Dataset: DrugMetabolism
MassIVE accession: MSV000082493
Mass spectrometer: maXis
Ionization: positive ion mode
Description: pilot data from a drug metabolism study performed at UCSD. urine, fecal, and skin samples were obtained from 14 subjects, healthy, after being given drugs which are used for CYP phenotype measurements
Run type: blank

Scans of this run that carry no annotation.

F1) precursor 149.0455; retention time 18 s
        Mass           RA
     102.961           34
     105.032          100
     120.976           38
     145.928           56

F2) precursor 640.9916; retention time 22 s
        Mass           RA
     387.073           45
     424.871           50
     429.776           69
     442.496           57
     457.929           50
     460.895           38
     477.845           43
     498.793           52
     514.739           93
     534.761           50
     545.868           45
     551.371           64
     557.322           55
     557.444           62
     575.837           45
     602.026          100
     621.985           40

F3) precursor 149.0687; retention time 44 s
        Mass           RA
      84.953          100
     105.030           73
     146.530           91

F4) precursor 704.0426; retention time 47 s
        Mass           RA
     488.927            5
     644.014          100
     645.015           13
     665.976            4

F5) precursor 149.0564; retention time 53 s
        Mass           RA
     105.030            8
     106.035            4
     149.056          100

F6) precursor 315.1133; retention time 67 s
        Mass           RA
      88.949            5
     105.019            5
     105.031           13
     149.056          100
     150.059           19
     300.897            4

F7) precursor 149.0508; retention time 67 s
        Mass           RA
     105.020           79
     132.000          100

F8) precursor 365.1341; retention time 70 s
        Mass           RA
     203.035          100
     245.905           84
     335.856           72
     337.166           76
     341.867          100
     359.849           64

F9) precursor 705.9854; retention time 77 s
        Mass           RA
     310.931            4
     365.132            6
     644.010          100
     645.015           21
     646.019            4

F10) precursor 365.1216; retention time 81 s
        Mass           RA
     237.040           64
     243.097           55
     247.968           61
     315.924           73
     321.022          100
     358.923           70
     363.177           82
     363.227           61

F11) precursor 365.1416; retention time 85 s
        Mass           RA
     149.061            8
     164.927            5
     212.910            4
     243.099           10
     264.918            6
     272.887            7
     280.957            6
     313.140            8
     365.139          100

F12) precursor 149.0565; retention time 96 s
        Mass           RA
      96.988            4
     120.026            6
     131.998           10
     138.032            7
     149.059          100

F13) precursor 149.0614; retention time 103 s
        Mass           RA
      84.955          100
     105.032           42
     131.998           44
     132.948           36
     132.995           47

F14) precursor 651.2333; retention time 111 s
        Mass           RA
     337.072            7
     337.106          100
     338.110           41
     339.098            5
     339.146            7
     355.118            6
     418.814            7
     489.195            4
     504.270            8
     533.936            4
     547.149            5
     614.715            5
     623.043           11

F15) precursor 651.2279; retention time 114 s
        Mass           RA
     314.109            7
     337.105          100
     338.117           14
     379.256            5
     452.871           13
     471.004            5
     478.441            9
     497.938            6
     506.927            6
     516.956            6
     521.419            8
     536.758            5
     540.406            6
     552.768            6
     580.301           10
     582.811            6
     588.837            5
     590.974            4
     591.525            8
     622.031           11
     623.038            8
     647.869            5

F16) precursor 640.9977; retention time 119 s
        Mass           RA
     226.983           43
     417.907           53
     427.952           33
     432.279           33
     488.890           45
     520.498           33
     530.721           32
     535.732           35
     542.972           38
     561.298           33
     578.488           30
     580.432           47
     600.833           32
     601.999          100
     636.500           47
     640.994           60

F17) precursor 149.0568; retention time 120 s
        Mass           RA
     105.029           18
     110.004           10
     132.002            6
     142.995            7
     149.058          100

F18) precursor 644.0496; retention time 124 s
        Mass           RA
     161.014           30
     290.006           30
     340.993           27
     360.837           20
     365.129           40
     368.879           27
     416.973           20
     431.885           24
     475.073           32
     477.996           49
     479.788           32
     484.738           27
     520.811           23
     529.000           22
     540.005           52
     546.080           24
     566.842           20
     583.976           23
     596.295           20
     596.827           28
     602.027           65
     608.308           24
     630.991           28
     641.001          100
     641.492           28

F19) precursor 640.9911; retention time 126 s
        Mass           RA
     149.059           55
     234.976           55
     274.934           74
     334.840           42
     452.792           45
     476.886           55
     486.340          100
     511.735           42
     515.110           45
     516.760           58
     527.655           55
     538.047           45
     556.787           47
     562.711           45
     601.993           68
     602.044           89
     603.081           74
     637.971           42
     638.339           47
     640.998           97

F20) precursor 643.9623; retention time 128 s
        Mass           RA
     246.905           25
     261.148           31
     316.971           30
     358.437           31
     367.217           37
     403.129           34
     456.010           42
     478.323           34
     487.910           25
     494.770           30
     508.910           33
     509.067           25
     522.943           27
     529.935           45
     542.736           31
     548.886           24
     559.522           45
     566.516           36
     591.451           36
     593.849           39
     602.041          100
     603.021           30
     622.039           24
     641.021           36
     641.511           85
     642.104           33

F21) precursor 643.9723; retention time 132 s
        Mass           RA
     305.049           35
     404.920           29
     410.831           29
     450.871           31
     466.141           26
     500.491           42
     503.321           23
     526.890           21
     536.732           24
     537.151           24
     540.763           18
     546.765           19
     557.347           25
     561.400           24
     578.772           25
     580.867           27
     593.384           25
     602.020           54
     622.015           29
     641.007          100
     641.482           20
     641.513           21

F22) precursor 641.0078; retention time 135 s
        Mass           RA
     289.942           19
     482.024           16
     484.974           21
     504.846           16
     510.914           28
     512.161           20
     518.015           17
     521.854           17
     530.136           24
     542.712           19
     549.826           18
     550.948           19
     552.869           22
     554.509           22
     557.254           26
     559.112           17
     561.909           28
     567.006           32
     578.836           31
     602.012           64
     603.046           33
     619.932           17
     619.994           32
     625.927           25
     641.009          100

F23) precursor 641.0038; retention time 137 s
        Mass           RA
     248.982           16
     255.005           19
     342.911           16
     370.058           17
     410.872           26
     415.957           16
     434.848           17
     449.853           26
     454.929           36
     466.094           20
     479.845           29
     489.175           32
     518.325           17
     521.003           22
     525.522           23
     530.464           17
     536.806           17
     540.026           19
     540.771           20
     555.008           20
     564.734           21
     568.081           18
     595.076           16
     597.963           23
     602.016          100
     617.968           16

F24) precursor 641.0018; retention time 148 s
        Mass           RA
     158.936           29
     291.047           32
     291.942           25
     337.111           23
     382.941           46
     430.835           32
     489.843           36
     515.861           28
     536.977           29
     583.932           41
     602.012          100
     625.350           29
     640.994           58

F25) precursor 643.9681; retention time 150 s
        Mass           RA
     315.009           24
     332.867           21
     441.385           20
     455.996           26
     457.975           21
     466.144           22
     467.935           25
     469.816           22
     471.912           20
     472.292           19
     483.551           31
     491.854           18
     501.944           20
     534.678           18
     541.021           26
     542.809           19
     557.896           18
     567.019           23
     570.897           20
     580.967           17
     602.018          100
     603.134           21
     622.028           41
     637.970           26
     639.972           17

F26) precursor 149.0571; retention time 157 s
        Mass           RA
     103.006            5
     105.029           13
     149.057          100

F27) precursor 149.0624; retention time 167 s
        Mass           RA
     105.029          100
     132.002           35

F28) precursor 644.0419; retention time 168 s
        Mass           RA
     249.984           27
     286.000           34
     334.100           39
     335.008           26
     346.868           27
     351.148           29
     351.979           27
     356.881           26
     365.137           27
     398.788           32
     399.906           26
     454.950           34
     458.044           34
     499.104           26
     534.829           49
     543.487           27
     543.972           39
     556.609           40
     564.913           26
     569.030           26
     571.849           26
     582.015           46
     586.088           32
     602.024           34
     603.041           29
     624.020           32
     641.018          100
     641.567           35

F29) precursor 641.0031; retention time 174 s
        Mass           RA
      99.985           32
     206.900           28
     284.967           49
     366.872           25
     374.969           25
     388.909           25
     398.016           32
     444.978           26
     456.887           22
     469.965           28
     470.870           21
     482.973           41
     486.008           25
     495.831           28
     502.983           22
     511.838           21
     511.875           21
     528.820           34
     552.932           22
     553.330           32
     564.660           22
     565.561           47
     573.090           25
     592.895           29
     602.026           46
     631.926           26
     641.007          100

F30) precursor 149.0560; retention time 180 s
        Mass           RA
     105.030           22
     106.033            6
     130.081            7
     149.058          100

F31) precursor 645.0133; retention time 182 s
        Mass           RA
     107.028           13
     206.968           22
     211.993           13
     352.117           15
     378.966           13
     401.903           13
     408.832           12
     437.015           11
     446.746           11
     446.810           13
     478.775           16
     480.783           12
     529.012           17
     536.897           18
     538.002           15
     544.849           31
     546.870           14
     548.962           13
     557.410           19
     559.179           12
     579.834           12
     587.991           14
     600.041           12
     621.966           15
     622.020           45
     632.487           11
     641.501           20
     645.018          100

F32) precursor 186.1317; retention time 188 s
        Mass           RA
      79.006            8
      98.984            5
     107.052            6
     127.090            4
     128.950            5
     133.978            4
     139.015            4
     144.989            6
     145.103            8
     163.010            7
     163.084            6
     163.114          100
     164.110            8
     174.968            5
     178.993            5
     181.024            6
     181.126           26
     182.128            5
     186.129           19

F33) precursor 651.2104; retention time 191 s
        Mass           RA
     182.094            5
     200.015            6
     335.178            6
     337.100          100
     338.103           43
     339.110            8
     343.106           11
     384.110            7
     444.977            5
     466.671            6
     485.088            8
     500.207            9
     502.693            6
     514.909            6
     515.915            5
     525.882            8
     527.948            6
     528.827            5
     541.427            9
     542.954            7
     544.855            5
     547.962            5
     551.839            7
     561.415            6
     578.993            6
     592.449            6
     614.872            6
     645.895            5

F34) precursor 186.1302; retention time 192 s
        Mass           RA
      75.020           10
      85.947            6
      93.033            8
     115.950            6
     125.028           10
     127.091            5
     128.077            4
     145.072            5
     145.114           10
     163.112          100
     165.004            8
     181.023            7
     181.121           22
     184.075            8
     186.132           11

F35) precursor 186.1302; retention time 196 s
        Mass           RA
      75.013            8
      75.022            6
      83.083            7
      89.035            5
      93.031            7
      98.983            4
     107.054            9
     120.976            5
     121.065            5
     127.089           12
     143.974            6
     145.100           61
     154.042           11
     159.963            5
     162.969            5
     162.999            5
     163.114          100
     164.127            5
     164.998            8
     169.011            5
     181.016            4
     181.126           37
     181.958            5
     186.129           22

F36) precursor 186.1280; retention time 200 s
        Mass           RA
      75.024            6
     121.066            9
     125.986            6
     127.090           34
     145.101           32
     147.083            5
     162.996           17
     163.112          100
     181.124           37
     181.953            7
     186.128           15

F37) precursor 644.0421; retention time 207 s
        Mass           RA
     116.923           17
     152.971           17
     212.063           21
     233.081           18
     253.050           18
     286.169           14
     398.896           14
     434.071           17
     451.149           17
     456.907           18
     471.018           17
     522.877           20
     523.445           19
     527.027           16
     528.926           17
     543.915           25
     545.868           17
     562.946           19
     582.010           33
     582.069           18
     584.912           17
     585.869           19
     597.405           16
     603.883           21
     623.846           15
     639.958           16
     640.997          100
     641.559           19

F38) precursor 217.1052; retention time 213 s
        Mass           RA
     105.031            7
     133.926            7
     144.992            8
     152.987            7
     160.989            8
     163.148            7
     196.030            6
     196.968           10
     198.137            6
     205.008            8
     217.103          100

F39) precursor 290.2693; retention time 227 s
        Mass           RA
     158.992            5
     169.081            9
     174.901            8
     187.129            7
     189.008            6
     228.920            8
     230.042            7
     242.249           18
     245.971            6
     263.974            6
     268.044            7
     284.920            6
     290.271          100

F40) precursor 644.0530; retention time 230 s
        Mass           RA
     213.152           51
     266.953           61
     339.877           41
     354.938           78
     364.424           46
     405.410           61
     412.876           54
     417.885           54
     434.026           54
     457.120           46
     495.034           61
     513.103           39
     524.860           56
     531.042           41
     540.039           49
     560.974           41
     567.004           73
     573.795           66
     575.383           56
     580.096           41
     595.047           59
     597.447           78
     598.060           41
     602.019           88
     602.050          100
     608.447           63
     641.053           39

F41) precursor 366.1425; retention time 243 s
        Mass           RA
      90.973           79
     121.051           63
     165.049           66
     184.990           50
     196.975           76
     269.064           42
     274.994           55
     296.090           58
     309.209           76
     322.921           71
     323.167           55
     326.946           55
     345.038          100
     345.204           61
     364.186           47

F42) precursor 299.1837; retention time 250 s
        Mass           RA
      99.983            5
     221.906            5
     228.892            7
     240.290            8
     243.208            6
     257.250            7
     273.909            8
     277.121            7
     284.291            6
     286.041            6
     299.183          100

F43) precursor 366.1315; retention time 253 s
        Mass           RA
     144.990           69
     188.804           54
     205.036           60
     218.914           51
     243.100           60
     254.877           57
     307.152           49
     326.954           57
     329.103          100
     351.958           69

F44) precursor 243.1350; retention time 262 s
        Mass           RA
     127.047            4
     156.940            4
     243.135          100

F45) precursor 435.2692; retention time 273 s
        Mass           RA
     122.030            8
     150.020           12
     169.047           11
     182.057            9
     214.046            9
     221.053           10
     252.785            6
     295.150            6
     296.153            7
     313.040           12
     315.222            7
     333.238            9
     337.116           10
     347.180          100
     347.229           11
     348.196           20
     349.011            7
     354.929            9
     357.223            8
     374.969            7
     375.123            8
     375.251            7
     411.121            6
     417.270           27
     430.484           11
     433.150            6
     433.259           17
     435.272           32

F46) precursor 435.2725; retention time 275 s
        Mass           RA
     122.035           12
     125.013           10
     182.058           11
     183.068            7
     195.061           11
     216.046            7
     244.971           10
     257.917            6
     266.150           22
     292.788           11
     295.134           15
     305.172            7
     315.226            6
     319.186           11
     333.245           11
     347.185          100
     347.659            9
     348.180           16
     357.099           10
     357.243            8
     375.133            6
     377.305            6
     390.028            7
     406.037            7
     406.294            9
     417.298            9
     433.264           17
     435.268           73

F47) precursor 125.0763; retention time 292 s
        Mass           RA
      84.951           16
     116.970           13
     125.079          100

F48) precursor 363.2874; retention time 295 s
        Mass           RA
     118.966           11
     132.087           14
     182.854            8
     223.097           10
     251.105            9
     325.211           11
     336.891            9
     342.181           13
     361.241           12
     363.288          100

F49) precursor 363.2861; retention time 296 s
        Mass           RA
      90.972           17
     244.098           14
     246.048           14
     318.192           19
     323.013           18
     324.168           11
     330.728           24
     353.296           18
     355.273           15
     361.275           23
     363.288          100

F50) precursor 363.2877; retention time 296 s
        Mass           RA
     118.992           16
     151.979           13
     169.189           14
     270.894           11
     278.080            9
     289.044           10
     297.842           13
     300.245           14
     302.187           12
     315.844           15
     361.028           10
     361.261           16
     363.292          100

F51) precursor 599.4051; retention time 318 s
        Mass           RA
     147.116            5
     257.033            4
     286.264            7
     303.268           26
     304.275            4
     316.735            6
     321.236            7
     321.278           41
     322.280            8
     339.112            7
     375.196            4
     376.203            5
     379.206            8
     403.281            6
     407.768            6
     408.263           10
     408.768            7
     409.262          100
     409.761           55
     410.260           47
     410.758           22
     411.258           18
     412.254            6
     437.220           22
     438.235            7
     439.215           10
     440.217            4
     599.404            7
